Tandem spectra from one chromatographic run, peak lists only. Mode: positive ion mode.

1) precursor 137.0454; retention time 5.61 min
```text
91.124=95
107.123=24
110.129=26
119.001=999
120.152=23
```

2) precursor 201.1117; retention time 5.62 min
```text
101.075=35
111.095=271
129.078=943
141.108=21
147.068=59
153.152=23
155.019=64
157.013=40
158.034=45
165.109=28
168.998=56
173.074=43
183.123=999
```

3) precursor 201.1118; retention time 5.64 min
```text
101.109=42
111.094=305
129.074=965
141.043=24
147.057=71
153.094=22
155.035=74
157.010=33
158.056=46
165.126=28
169.024=64
173.080=39
183.101=999
```

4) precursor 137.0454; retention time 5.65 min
```text
67.059=27
69.061=23
81.115=93
91.025=115
93.088=107
95.021=172
107.087=20
108.143=22
109.118=405
118.934=999
```

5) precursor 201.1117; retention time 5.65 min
```text
101.105=43
111.086=294
129.059=975
147.067=67
153.073=23
154.971=61
157.083=31
158.111=44
159.105=20
165.087=29
169.037=59
173.010=40
183.097=999
185.005=20
```

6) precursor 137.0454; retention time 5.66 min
```text
81.109=114
91.115=136
93.055=137
94.110=23
95.119=191
107.084=36
109.074=422
110.077=53
118.963=999
119.963=25
```

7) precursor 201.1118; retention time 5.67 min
```text
88.115=21
111.101=293
129.075=941
147.022=73
155.043=57
157.004=39
158.020=43
165.159=26
169.011=58
173.093=49
183.066=999
```

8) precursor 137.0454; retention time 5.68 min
```text
91.029=122
93.131=127
95.098=192
107.098=24
109.105=361
110.152=29
118.967=999
120.107=46
```

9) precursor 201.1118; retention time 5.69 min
```text
101.099=34
111.097=299
129.079=934
141.091=20
147.081=74
155.097=53
156.998=42
158.063=48
165.106=24
169.043=67
173.108=35
183.118=999
```

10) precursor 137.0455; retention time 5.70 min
```text
67.091=21
91.090=101
107.068=28
109.114=410
110.111=22
118.960=999
```

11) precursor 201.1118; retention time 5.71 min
```text
101.103=46
111.098=303
129.063=978
141.102=23
147.051=68
155.052=55
157.026=32
158.062=42
165.092=26
169.013=57
173.068=48
183.096=999
```

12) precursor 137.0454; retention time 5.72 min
```text
91.039=83
95.089=163
109.093=445
118.962=999
120.028=40
```

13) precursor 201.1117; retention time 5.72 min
```text
101.132=31
111.106=274
129.086=963
141.141=21
147.141=61
155.023=66
157.043=36
158.055=49
165.099=27
169.040=67
173.095=38
183.080=999
```

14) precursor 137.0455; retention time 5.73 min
```text
91.082=94
93.057=146
95.134=168
109.117=363
110.126=41
119.005=999
120.144=22
```

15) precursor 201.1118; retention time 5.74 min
```text
101.102=39
111.072=257
129.092=917
147.069=69
155.007=55
156.992=36
158.155=47
169.087=57
173.049=36
183.120=999
```

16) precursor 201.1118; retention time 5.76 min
```text
101.139=39
111.064=283
129.066=906
141.018=23
147.066=68
154.952=65
156.965=40
158.024=48
159.194=21
165.110=28
168.964=64
173.021=56
183.071=999
```

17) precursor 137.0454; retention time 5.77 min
```text
67.069=27
91.023=80
95.124=174
109.101=464
118.992=999
```

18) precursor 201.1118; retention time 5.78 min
```text
111.100=286
129.074=965
147.159=69
153.077=22
155.065=62
156.994=33
158.057=53
165.116=28
168.992=55
173.179=30
183.079=999
```

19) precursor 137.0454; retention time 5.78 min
```text
93.082=129
94.077=25
95.121=209
107.138=27
109.115=380
119.009=999
```

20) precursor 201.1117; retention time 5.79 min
```text
111.071=279
129.086=961
141.065=21
147.091=74
153.167=24
154.999=55
156.966=31
158.025=51
159.162=20
165.061=24
169.004=63
173.065=31
183.097=999
```

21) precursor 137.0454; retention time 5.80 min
```text
69.076=29
81.114=136
91.085=88
93.090=130
107.100=23
109.106=435
110.074=43
119.001=999
```

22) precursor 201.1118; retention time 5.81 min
```text
101.113=43
111.085=276
129.090=945
147.021=78
154.994=54
156.952=30
158.058=35
165.076=27
169.024=57
173.085=32
183.099=999
```

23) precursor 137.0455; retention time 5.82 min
```text
81.079=133
91.037=88
107.073=32
109.086=440
110.146=32
119.002=999
```

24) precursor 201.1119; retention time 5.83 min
```text
101.132=45
111.108=289
129.044=978
141.139=23
147.050=67
155.029=74
156.982=37
158.037=42
159.196=22
165.171=28
169.032=70
173.155=38
183.130=999
```

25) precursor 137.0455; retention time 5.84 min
```text
90.947=97
93.014=141
95.105=205
109.146=440
110.071=36
118.982=999
120.041=32
```

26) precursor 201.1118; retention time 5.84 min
```text
101.104=36
111.079=286
129.086=999
147.076=70
153.074=24
154.996=65
157.013=35
158.053=50
165.053=22
169.020=57
173.064=38
183.069=954
```

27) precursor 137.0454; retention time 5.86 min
```text
67.082=22
91.012=109
93.125=141
94.127=32
95.098=209
107.090=22
109.105=457
110.059=41
118.965=999
```

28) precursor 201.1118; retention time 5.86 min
```text
111.076=289
129.073=993
141.056=20
147.098=69
153.128=23
154.995=57
157.029=43
158.065=41
165.085=35
169.012=61
173.072=48
183.071=999
```

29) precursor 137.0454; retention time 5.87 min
```text
69.049=25
81.052=124
91.067=88
93.056=134
95.082=209
109.099=401
110.040=37
118.966=999
120.148=32
```

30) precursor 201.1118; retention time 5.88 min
```text
101.088=50
111.093=278
129.075=999
147.096=65
154.949=58
157.008=37
158.067=56
165.197=29
168.998=73
173.014=51
183.101=975
```

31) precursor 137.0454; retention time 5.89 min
```text
81.067=108
90.996=92
94.094=23
107.117=33
109.093=547
110.118=47
118.975=999
120.118=38
```

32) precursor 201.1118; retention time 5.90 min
```text
111.119=307
129.058=999
141.038=21
147.069=73
153.149=25
154.957=67
156.993=40
158.141=49
165.085=29
169.001=67
173.049=44
183.068=979
```

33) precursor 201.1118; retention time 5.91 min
```text
101.111=41
111.074=302
129.072=946
147.034=72
153.165=22
155.057=60
157.004=39
158.054=43
165.171=32
168.987=74
173.110=37
183.116=999
```

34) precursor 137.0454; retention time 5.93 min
```text
81.088=161
91.076=72
93.127=157
95.110=179
107.143=48
109.089=469
118.961=999
120.021=44
```

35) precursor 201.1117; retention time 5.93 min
```text
101.095=39
111.076=296
129.058=967
141.064=26
145.106=21
147.044=78
154.966=64
156.995=46
158.039=45
165.109=33
168.992=78
173.062=43
183.077=999
```

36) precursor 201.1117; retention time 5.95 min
```text
101.102=45
111.086=300
129.081=999
147.088=64
155.008=59
157.021=42
158.070=55
165.186=27
168.998=69
173.093=49
183.143=957
```

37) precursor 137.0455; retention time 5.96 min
```text
79.080=22
81.099=167
91.069=91
93.106=171
94.056=30
95.088=263
111.021=27
118.974=999
120.127=38
```

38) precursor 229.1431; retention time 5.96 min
```text
88.116=24
111.095=56
129.103=303
141.125=38
142.116=82
147.077=389
183.083=24
193.155=129
197.023=20
211.152=999
```

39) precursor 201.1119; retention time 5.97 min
```text
101.089=43
111.083=274
129.062=966
147.051=62
155.007=63
156.979=39
158.070=56
159.041=21
165.083=23
168.981=78
173.013=45
183.082=999
```

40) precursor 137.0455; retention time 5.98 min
```text
91.027=102
93.109=202
94.116=26
95.108=258
105.020=21
109.069=515
110.058=28
118.976=999
120.030=22
```

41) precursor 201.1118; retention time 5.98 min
```text
101.102=39
111.055=282
129.064=915
141.095=20
147.029=62
153.055=24
154.973=59
156.951=48
158.103=40
165.122=23
168.995=73
173.056=43
183.073=999
```

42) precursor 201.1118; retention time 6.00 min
```text
101.084=43
111.093=283
129.103=952
147.095=71
153.110=20
155.021=62
157.050=49
158.111=42
165.127=26
169.034=65
173.114=38
183.104=999
```

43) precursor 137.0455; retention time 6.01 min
```text
81.051=128
91.074=107
95.102=253
107.140=29
108.067=22
109.098=439
110.014=36
118.978=999
120.070=26
```

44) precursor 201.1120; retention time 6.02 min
```text
101.069=38
111.083=289
129.051=939
141.073=22
147.074=74
154.962=70
157.018=44
158.032=44
159.119=21
165.125=32
168.990=68
173.011=38
183.066=999
```

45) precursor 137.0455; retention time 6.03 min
```text
79.115=20
81.090=117
91.003=146
107.004=52
109.117=497
110.122=24
118.964=999
120.089=39
```

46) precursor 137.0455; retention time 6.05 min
```text
79.044=21
81.069=134
91.004=116
95.101=230
107.136=42
108.102=33
109.080=465
110.106=33
118.976=999
120.123=21
```

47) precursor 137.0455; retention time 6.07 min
```text
81.016=110
90.984=129
92.985=180
95.075=209
107.059=27
109.086=533
110.042=35
118.979=999
```

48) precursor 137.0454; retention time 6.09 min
```text
81.080=134
90.993=116
93.065=117
94.075=22
95.090=218
107.110=30
109.094=436
118.995=999
```

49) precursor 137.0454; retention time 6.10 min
```text
69.048=27
90.980=155
93.035=185
95.095=261
107.066=40
109.063=491
110.138=21
118.968=999
120.044=46
```

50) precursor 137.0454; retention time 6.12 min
```text
81.060=113
91.047=101
93.071=150
95.121=222
107.131=42
109.138=511
119.013=999
```

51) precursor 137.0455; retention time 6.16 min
```text
81.087=154
90.977=95
93.067=183
95.105=255
109.111=469
118.947=999
120.018=37
```

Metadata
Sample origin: Homo sapiens
Instrument: LTQ Orbitrap Velos (Thermo Scientific)
Preparation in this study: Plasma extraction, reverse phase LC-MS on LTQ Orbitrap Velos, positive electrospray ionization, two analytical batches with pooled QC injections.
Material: maternal plasma
Dataset: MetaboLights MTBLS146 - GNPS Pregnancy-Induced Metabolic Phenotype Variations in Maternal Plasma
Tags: Homo sapiens
